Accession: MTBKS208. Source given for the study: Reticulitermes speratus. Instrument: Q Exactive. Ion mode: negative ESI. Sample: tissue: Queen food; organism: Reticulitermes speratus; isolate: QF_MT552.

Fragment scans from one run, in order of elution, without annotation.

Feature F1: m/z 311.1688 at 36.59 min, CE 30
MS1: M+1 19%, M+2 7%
mz                   RelativeIntensity %
70.0897              3
138.8190             3
158.9772             4
174.9557             4
183.0115             8
311.1686             100

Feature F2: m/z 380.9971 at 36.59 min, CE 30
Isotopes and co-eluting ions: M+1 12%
mz                   RelativeIntensity %
56.9813              73
72.0387              66
84.1027              72
345.4114             100

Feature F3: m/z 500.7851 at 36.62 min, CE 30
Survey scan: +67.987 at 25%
mz                   RelativeIntensity %
73.9648              67
84.0354              79
118.1095             70
190.8311             86
248.9727             94
254.9977             84
296.9999             85
374.4582             85
459.6887             100

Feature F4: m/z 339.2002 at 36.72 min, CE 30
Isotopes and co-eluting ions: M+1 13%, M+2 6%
mz                   RelativeIntensity %
99.0338              5
132.8946             6
293.1713             7
309.9621             6
339.2001             100

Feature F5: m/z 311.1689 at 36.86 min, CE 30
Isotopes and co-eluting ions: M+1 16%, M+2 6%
mz                   RelativeIntensity %
61.0859              3
146.9579             3
183.0111             7
238.8904             4
274.3340             3
311.1685             100

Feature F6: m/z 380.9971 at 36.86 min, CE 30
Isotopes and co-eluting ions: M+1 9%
mz                   RelativeIntensity %
90.9394              85
180.9890             100
245.8203             94
374.4046             96

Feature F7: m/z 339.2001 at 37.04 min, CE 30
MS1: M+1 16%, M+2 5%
mz                   RelativeIntensity %
54.5368              5
54.5573              4
72.4031              4
74.3560              4
91.5726              9
91.5779              10
128.9446             5
183.0113             8
339.2001             100

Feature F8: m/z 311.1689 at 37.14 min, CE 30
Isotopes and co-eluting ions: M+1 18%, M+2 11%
mz                   RelativeIntensity %
57.0879              2
59.9468              2
183.0105             5
231.0681             3
264.3057             3
311.1686             100

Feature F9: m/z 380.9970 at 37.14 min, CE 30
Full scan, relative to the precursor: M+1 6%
mz                   RelativeIntensity %
51.1943              12
57.3506              13
63.4572              12
67.4615              12
68.6462              12
80.4161              15
91.5761              100
107.7651             14
130.9907             20
146.6273             13
230.9857             23
312.1737             20

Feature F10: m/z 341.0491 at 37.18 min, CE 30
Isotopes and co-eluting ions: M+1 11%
mz                   RelativeIntensity %
50.0463              14
55.9644              16
69.9815              17
128.0515             22
158.9770             27
177.8330             20
181.8948             22
223.0582             48
251.0537             44
267.0479             50
294.0792             19
295.0423             59
313.0539             100

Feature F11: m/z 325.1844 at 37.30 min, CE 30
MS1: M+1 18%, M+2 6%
mz                   RelativeIntensity %
70.9348              3
75.0351              4
80.9737              4
134.1360             4
159.0535             4
183.0108             10
269.9352             5
279.8566             12
289.8009             4
325.1843             100

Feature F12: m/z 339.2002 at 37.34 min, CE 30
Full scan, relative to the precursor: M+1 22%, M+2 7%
mz                   RelativeIntensity %
51.6688              3
54.9917              3
58.3311              3
91.5739              12
91.5788              4
169.7151             4
183.0118             7
339.1999             100

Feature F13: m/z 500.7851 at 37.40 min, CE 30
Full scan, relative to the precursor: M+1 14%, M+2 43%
mz                   RelativeIntensity %
50.3618              17
59.1474              20
84.3518              22
87.5450              24
91.5753              100
100.2249             20
101.1949             19
109.6328             21
112.8186             23
165.0694             20
220.5681             24
451.2082             25
483.3228             29

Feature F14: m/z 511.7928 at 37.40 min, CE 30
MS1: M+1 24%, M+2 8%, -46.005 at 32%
mz                   RelativeIntensity %
80.6940              34
91.5731              100
91.5783              75
133.4719             41
187.4670             39
198.4003             41
231.1085             41
231.7598             43
454.6364             44

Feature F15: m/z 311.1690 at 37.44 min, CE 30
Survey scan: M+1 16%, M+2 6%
mz                   RelativeIntensity %
53.9284              2
55.9172              2
61.9869              3
94.0739              2
119.9418             2
146.8975             3
158.9781             3
174.9549             4
183.0109             7
302.1478             3
311.1686             100

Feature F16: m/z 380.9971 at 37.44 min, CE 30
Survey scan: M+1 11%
mz                   RelativeIntensity %
51.3104              25
53.3107              27
55.3802              35
89.0709              32
91.5739              100
135.1866             33
239.4578             36
291.9016             35

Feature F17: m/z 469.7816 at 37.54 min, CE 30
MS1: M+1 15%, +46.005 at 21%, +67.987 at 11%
mz                   RelativeIntensity %
73.5014              31
76.4655              27
79.6969              27
91.5716              38
91.5767              100
93.6020              32
111.4326             27
163.2648             31
210.9215             29
215.0471             37
278.4069             32
413.0542             34

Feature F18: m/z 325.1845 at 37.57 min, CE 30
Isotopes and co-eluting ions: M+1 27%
mz                   RelativeIntensity %
79.9674              3
183.0112             9
218.2140             3
243.8803             4
261.8908             5
279.8566             13
325.1842             100

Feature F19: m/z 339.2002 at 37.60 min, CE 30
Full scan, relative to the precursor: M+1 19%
mz                   RelativeIntensity %
120.8939             4
175.9272             5
183.0110             10
188.1522             5
237.1481             4
293.1393             4
317.0672             5
339.1994             100

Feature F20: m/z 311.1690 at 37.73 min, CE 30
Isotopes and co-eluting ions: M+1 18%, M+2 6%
mz                   RelativeIntensity %
130.9818             4
158.9781             4
182.8322             2
183.0115             6
308.2210             3
311.1685             100

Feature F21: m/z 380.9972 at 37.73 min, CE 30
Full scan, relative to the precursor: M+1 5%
mz                   RelativeIntensity %
59.8972              61
69.0483              75
130.9920             100
144.1684             82
190.9863             74
243.8070             86
315.8702             75

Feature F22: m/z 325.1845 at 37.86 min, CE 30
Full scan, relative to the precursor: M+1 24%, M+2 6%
mz                   RelativeIntensity %
143.9767             3
183.0107             10
183.9112             4
279.8558             13
325.1843             100

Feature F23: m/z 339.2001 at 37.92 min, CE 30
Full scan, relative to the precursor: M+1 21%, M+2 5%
mz                   RelativeIntensity %
90.8616              3
183.0105             7
278.0018             4
339.1996             100

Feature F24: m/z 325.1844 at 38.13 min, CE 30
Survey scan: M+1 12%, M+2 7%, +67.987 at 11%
mz                   RelativeIntensity %
61.9007              2
80.1011              3
87.0327              3
183.0107             11
219.1020             3
279.8572             11
325.1842             100

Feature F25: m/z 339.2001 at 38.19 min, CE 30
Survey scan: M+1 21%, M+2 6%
mz                   RelativeIntensity %
52.9201              3
77.9272              4
169.9115             5
183.0114             7
339.2002             100

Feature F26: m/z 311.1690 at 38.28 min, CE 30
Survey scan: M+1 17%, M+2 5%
mz                   RelativeIntensity %
97.9597              3
135.1443             3
183.0111             10
299.0239             3
311.1687             100

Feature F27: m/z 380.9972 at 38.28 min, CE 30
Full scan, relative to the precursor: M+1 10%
mz                   RelativeIntensity %
51.7779              32
64.2734              33
64.9075              37
65.7644              37
73.8051              42
87.5636              38
91.5722              59
91.5773              100
100.1484             41
119.2019             38
230.9857             62

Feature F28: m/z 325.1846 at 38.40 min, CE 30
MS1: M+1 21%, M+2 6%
mz                   RelativeIntensity %
55.9112              3
111.8882             3
183.0106             8
183.9103             4
251.8927             4
278.7155             3
279.8556             15
325.1843             100

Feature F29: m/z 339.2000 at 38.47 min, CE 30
mz                   RelativeIntensity %
99.9235              6
101.9501             6
102.9470             9
103.9189             7
139.1543             5
145.9404             14
146.9371             20
183.0113             12
293.0067             5
339.1997             100

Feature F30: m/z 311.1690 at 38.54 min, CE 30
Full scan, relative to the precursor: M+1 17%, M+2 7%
mz                   RelativeIntensity %
105.1243             3
183.0111             10
199.8706             4
311.1686             100

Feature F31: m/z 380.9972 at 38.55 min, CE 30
mz                   RelativeIntensity %
50.2285              22
61.3011              25
61.6989              23
63.3329              21
67.8219              22
91.5770              100
124.6728             26
242.3010             29
359.2018             34
364.4511             29

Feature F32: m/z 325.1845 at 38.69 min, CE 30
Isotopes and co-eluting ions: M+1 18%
mz                   RelativeIntensity %
66.0503              3
133.0662             4
181.8962             5
183.0111             7
255.0063             4
279.8564             14
301.1787             4
315.2495             3
325.1843             100

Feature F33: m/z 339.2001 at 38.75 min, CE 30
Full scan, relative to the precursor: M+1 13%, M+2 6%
mz                   RelativeIntensity %
61.9872              4
88.9836              5
114.0032             6
339.1998             100

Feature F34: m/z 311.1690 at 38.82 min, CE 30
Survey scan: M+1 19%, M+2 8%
mz                   RelativeIntensity %
158.9770             3
174.9553             3
183.0111             10
196.0748             3
219.8963             3
311.1686             100

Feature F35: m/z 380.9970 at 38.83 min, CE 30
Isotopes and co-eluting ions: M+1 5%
mz                   RelativeIntensity %
135.8568             77
180.9866             76
182.0962             94
267.9994             88
364.1453             100

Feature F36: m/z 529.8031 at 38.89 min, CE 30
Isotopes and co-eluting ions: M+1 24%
mz                   RelativeIntensity %
50.6521              35
54.3568              37
57.8349              44
71.7038              45
83.4428              37
83.5815              36
85.6705              43
91.5718              96
91.5774              100
150.2428             47
162.8542             50
167.8126             43
174.8742             52
197.7337             51
247.3295             50
385.5351             50

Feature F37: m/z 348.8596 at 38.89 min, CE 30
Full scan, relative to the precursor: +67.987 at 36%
mz                   RelativeIntensity %
63.9362              44
73.9899              47
80.1107              48
99.9245              100
115.9193             68
116.8928             54
118.9426             55
126.8692             46
259.0313             68
268.2285             53
268.3156             51

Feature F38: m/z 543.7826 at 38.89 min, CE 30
mz                   RelativeIntensity %
534.3840             100

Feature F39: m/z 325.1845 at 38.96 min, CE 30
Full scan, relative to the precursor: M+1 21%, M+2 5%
mz                   RelativeIntensity %
54.9103              2
183.0114             9
207.9032             4
233.7494             4
279.8574             17
290.9350             3
295.1960             3
298.3489             3
325.1845             100

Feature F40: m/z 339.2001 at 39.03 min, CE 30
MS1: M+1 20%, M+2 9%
mz                   RelativeIntensity %
62.0168              4
114.0017             6
183.0111             8
274.0235             5
339.2000             100

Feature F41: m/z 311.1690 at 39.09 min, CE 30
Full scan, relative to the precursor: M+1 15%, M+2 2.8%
mz                   RelativeIntensity %
57.0437              2
57.9354              2
61.9872              2
130.9826             4
158.9772             3
183.0114             6
203.1554             3
311.1687             100

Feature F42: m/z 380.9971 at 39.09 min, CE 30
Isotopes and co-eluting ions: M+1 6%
mz                   RelativeIntensity %
77.0714              72
78.8894              75
130.9913             100
165.8223             92
192.8192             71
306.3553             86

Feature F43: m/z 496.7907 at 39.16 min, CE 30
mz                   RelativeIntensity %
59.9774              55
61.9871              100
73.8773              57
114.0921             61
225.1817             74
347.2766             71
488.1555             78

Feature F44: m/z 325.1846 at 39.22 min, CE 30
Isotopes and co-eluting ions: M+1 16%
mz                   RelativeIntensity %
122.9307             4
134.9873             3
181.8960             5
183.0115             8
190.1264             3
229.9626             3
243.8789             3
246.3030             3
279.8558             20
325.1842             100

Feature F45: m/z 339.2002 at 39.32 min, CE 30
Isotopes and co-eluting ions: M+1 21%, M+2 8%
mz                   RelativeIntensity %
102.9473             11
124.8606             5
183.0100             7
335.2057             5
339.2001             100

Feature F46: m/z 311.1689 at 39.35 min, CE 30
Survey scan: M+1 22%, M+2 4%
mz                   RelativeIntensity %
158.9768             4
183.0112             10
190.0163             3
311.1689             100

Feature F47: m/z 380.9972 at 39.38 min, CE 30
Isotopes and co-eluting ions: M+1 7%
mz                   RelativeIntensity %
51.6746              42
53.7653              42
54.8155              44
57.0520              40
64.2738              46
91.5736              100
156.6158             48
204.2957             54
233.3675             54
379.4566             56

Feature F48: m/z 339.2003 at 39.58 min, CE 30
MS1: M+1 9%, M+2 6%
mz                   RelativeIntensity %
74.9143              5
80.1155              3
92.0467              4
146.9378             6
183.0111             5
193.8674             4
339.1997             100

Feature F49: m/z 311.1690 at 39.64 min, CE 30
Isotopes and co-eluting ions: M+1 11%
mz                   RelativeIntensity %
108.1062             3
120.9246             2
130.0479             3
183.0112             9
275.0441             3
306.3600             3
311.1687             100

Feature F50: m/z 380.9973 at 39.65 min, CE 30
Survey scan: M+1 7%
mz                   RelativeIntensity %
134.9070             79
179.0157             70
187.9832             89
256.2662             96
343.1913             100

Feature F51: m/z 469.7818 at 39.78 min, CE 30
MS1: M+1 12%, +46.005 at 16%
mz                   RelativeIntensity %
52.3426              29
52.6645              30
55.8333              31
74.7418              31
91.5735              100
135.5544             36
175.9683             42
437.1654             43

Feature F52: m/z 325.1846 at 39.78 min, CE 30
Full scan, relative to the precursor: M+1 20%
mz                   RelativeIntensity %
57.4031              2
91.5730              7
91.5783              6
138.7619             3
183.0116             9
279.8565             16
325.1846             100

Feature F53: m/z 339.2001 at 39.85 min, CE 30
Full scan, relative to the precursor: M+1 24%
mz                   RelativeIntensity %
85.1168              5
146.9372             4
183.0119             8
184.8394             4
224.1137             5
339.2000             100

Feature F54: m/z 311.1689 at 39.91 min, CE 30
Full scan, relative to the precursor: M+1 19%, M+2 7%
mz                   RelativeIntensity %
64.0609              2
158.9781             2
183.0110             6
311.1686             100

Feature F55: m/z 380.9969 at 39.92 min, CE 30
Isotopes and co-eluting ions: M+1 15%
mz                   RelativeIntensity %
130.9917             60
180.9896             100
204.8475             64
230.9854             82

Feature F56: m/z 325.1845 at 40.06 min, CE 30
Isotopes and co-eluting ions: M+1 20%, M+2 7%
mz                   RelativeIntensity %
60.9191              2
183.0110             5
191.0453             3
261.8922             4
279.8557             14
325.1842             100

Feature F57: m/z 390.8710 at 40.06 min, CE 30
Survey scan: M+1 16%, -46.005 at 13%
mz                   RelativeIntensity %
51.0237              45
53.9450              49
72.0122              53
115.9186             80
138.8609             54
158.0909             62
202.9286             100
345.0254             76
358.1820             62

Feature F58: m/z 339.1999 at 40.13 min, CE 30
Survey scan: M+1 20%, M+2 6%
mz                   RelativeIntensity %
57.0781              4
122.8939             5
146.9371             8
158.2018             5
183.0112             11
333.7562             5
339.2000             100

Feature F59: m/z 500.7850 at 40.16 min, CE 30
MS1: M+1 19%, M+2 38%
mz                   RelativeIntensity %
51.0106              67
63.9711              80
71.9026              80
233.2492             86
331.1451             96
336.8943             100
378.2859             92

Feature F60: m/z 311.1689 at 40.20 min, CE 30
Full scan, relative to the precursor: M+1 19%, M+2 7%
mz                   RelativeIntensity %
99.0357              2
174.9550             3
183.0109             10
184.0150             3
257.1627             3
311.1685             100

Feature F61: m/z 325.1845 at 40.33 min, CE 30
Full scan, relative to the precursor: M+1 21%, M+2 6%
mz                   RelativeIntensity %
80.8687              3
183.0118             9
200.0643             3
216.2719             3
261.8904             4
279.8569             11
319.0578             4
325.1843             100

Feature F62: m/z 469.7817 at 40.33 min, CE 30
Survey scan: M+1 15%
mz                   RelativeIntensity %
66.0805              26
89.2858              26
91.5768              100
261.3274             29
389.9198             30

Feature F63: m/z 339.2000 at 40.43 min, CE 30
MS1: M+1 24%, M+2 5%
mz                   RelativeIntensity %
67.9939              3
91.9387              4
102.0615             3
146.9378             4
183.0109             8
339.2002             100
